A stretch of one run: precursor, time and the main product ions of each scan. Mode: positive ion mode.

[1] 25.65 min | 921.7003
639.4452:7 921.6996:999

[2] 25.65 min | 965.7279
683.4691:11 684.4739:6 755.4915:9 965.7263:999

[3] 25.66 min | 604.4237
604.4230:999

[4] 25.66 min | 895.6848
895.6833:999

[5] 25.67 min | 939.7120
937.6709:91 939.7101:999

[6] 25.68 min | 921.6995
639.4443:8 921.6982:999

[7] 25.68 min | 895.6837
265.9617:9 895.6838:999

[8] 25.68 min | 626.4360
70.0652:30 115.0870:32 116.0712:8 365.3171:16 383.3284:11 626.4362:999

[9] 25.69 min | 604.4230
604.4229:999

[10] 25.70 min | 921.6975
639.4460:5 711.4674:5 921.6998:999

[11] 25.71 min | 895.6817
226.9515:14 895.6826:999

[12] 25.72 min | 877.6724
226.9533:8 877.6728:999

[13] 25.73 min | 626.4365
70.0650:13 115.0864:15 309.2781:7 365.3161:9 383.3275:7 626.4361:999

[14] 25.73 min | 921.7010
639.4424:8 921.6998:999

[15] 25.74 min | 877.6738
626.4355:5 877.6735:999

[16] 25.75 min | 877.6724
877.6730:999

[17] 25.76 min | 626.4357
70.0649:12 115.0868:12 309.2791:6 365.3162:10 383.3264:8 626.4364:999

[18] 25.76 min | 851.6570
90.9767:15 129.9880:23 226.9529:37 265.9626:55 626.4355:35 626.9379:35 627.4402:14 648.4525:21 648.9498:15 851.6579:999

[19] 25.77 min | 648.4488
137.0686:11 309.2784:14 613.4281:51 613.9299:34 614.4305:12 648.4490:999

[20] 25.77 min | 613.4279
70.0648:45 115.0863:38 351.3004:31 369.3131:20 611.5342:55 613.4271:999

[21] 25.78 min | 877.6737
877.6726:999

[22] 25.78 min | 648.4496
309.2786:11 613.4286:17 613.9294:12 648.4493:999

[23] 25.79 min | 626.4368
70.0650:20 115.0870:16 116.0706:7 365.3168:10 383.3276:8 626.4363:999

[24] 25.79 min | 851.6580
90.9761:17 129.9874:10 226.9517:32 265.9631:33 626.4396:21 626.9378:15 648.4487:59 648.9510:31 649.4532:10 851.6571:999

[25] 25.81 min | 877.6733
877.6721:999

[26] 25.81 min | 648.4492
309.2786:16 648.4489:999

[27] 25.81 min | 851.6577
90.9770:27 129.9875:13 226.9514:57 265.9615:19 626.4334:17 648.4476:95 648.9500:70 649.4510:23 649.9541:13 851.6559:999

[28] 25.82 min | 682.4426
613.4266:56 648.4492:999 648.9515:713 649.4515:329 649.9543:116

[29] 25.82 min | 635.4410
137.0691:12 226.9517:33 309.2798:14 633.4531:18 633.5189:52 635.4417:999

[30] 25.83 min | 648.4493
309.2791:17 648.4493:999

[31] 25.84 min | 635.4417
226.9521:17 309.2792:16 633.4510:18 633.5158:28 635.4412:999

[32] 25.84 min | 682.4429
648.4485:999 648.9502:741 649.4515:273 649.9540:77

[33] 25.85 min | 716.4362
648.4490:999 648.9507:694 649.4525:307 649.9543:85

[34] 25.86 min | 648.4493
309.2787:17 648.4484:999

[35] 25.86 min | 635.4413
90.9768:6 137.0680:7 226.9526:14 283.2618:9 309.2796:9 633.4442:15 633.5155:19 635.4409:999

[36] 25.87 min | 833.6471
265.9620:9 648.4476:53 648.9532:14 833.6464:999

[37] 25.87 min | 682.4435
648.4485:999 648.9501:738 649.4517:322 649.9531:86

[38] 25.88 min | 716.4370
648.4490:999 648.9512:771 649.4518:314 649.9540:91

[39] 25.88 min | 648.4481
309.2791:25 310.2829:7 648.4486:999

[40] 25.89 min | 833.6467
648.4484:31 648.9515:10 801.5320:7 833.6462:999

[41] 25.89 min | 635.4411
226.9510:10 283.2632:8 309.2792:11 633.4442:21 633.5156:22 635.4406:999

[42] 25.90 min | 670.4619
265.9619:10 309.2793:21 310.2820:7 635.4413:83 635.9446:72 636.4449:36 636.9465:15 670.4618:999

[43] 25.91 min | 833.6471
648.4489:9 801.5355:6 833.6467:999

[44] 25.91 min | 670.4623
309.2790:23 635.4413:34 635.9428:24 636.4440:7 670.4622:999

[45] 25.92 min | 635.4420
90.9774:8 226.9518:33 283.2624:10 309.2769:8 633.4438:35 633.5168:28 635.4412:999

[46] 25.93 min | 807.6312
635.4415:44 635.9449:32 636.4435:26 649.4502:17 670.4628:210 670.9647:160 671.4661:73 671.9680:29 807.6313:999

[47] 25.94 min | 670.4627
309.2794:26 310.2828:8 635.4411:9 635.9428:8 670.4621:999

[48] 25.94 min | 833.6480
801.5320:10 802.0369:11 833.6476:999

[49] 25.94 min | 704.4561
635.4410:45 670.4625:999 670.9642:826 671.4660:293 671.9680:122

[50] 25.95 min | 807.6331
226.9512:22 635.4368:27 635.9401:24 670.4634:432 670.9650:367 671.4669:135 671.9682:48 807.6323:999

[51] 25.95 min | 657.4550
309.2788:24 655.4588:74 655.5020:15 657.4550:999

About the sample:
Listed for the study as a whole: Alphaproteobacteria, Gammaproteobacteria, Epsilonproteobacteria, Rubrobacteridae
Acquired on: maXis
Material: bacterial cells
Extract: acetone extract of biomass
Method: C18 reversed phase, positive ESI, maXis QToF
Dataset: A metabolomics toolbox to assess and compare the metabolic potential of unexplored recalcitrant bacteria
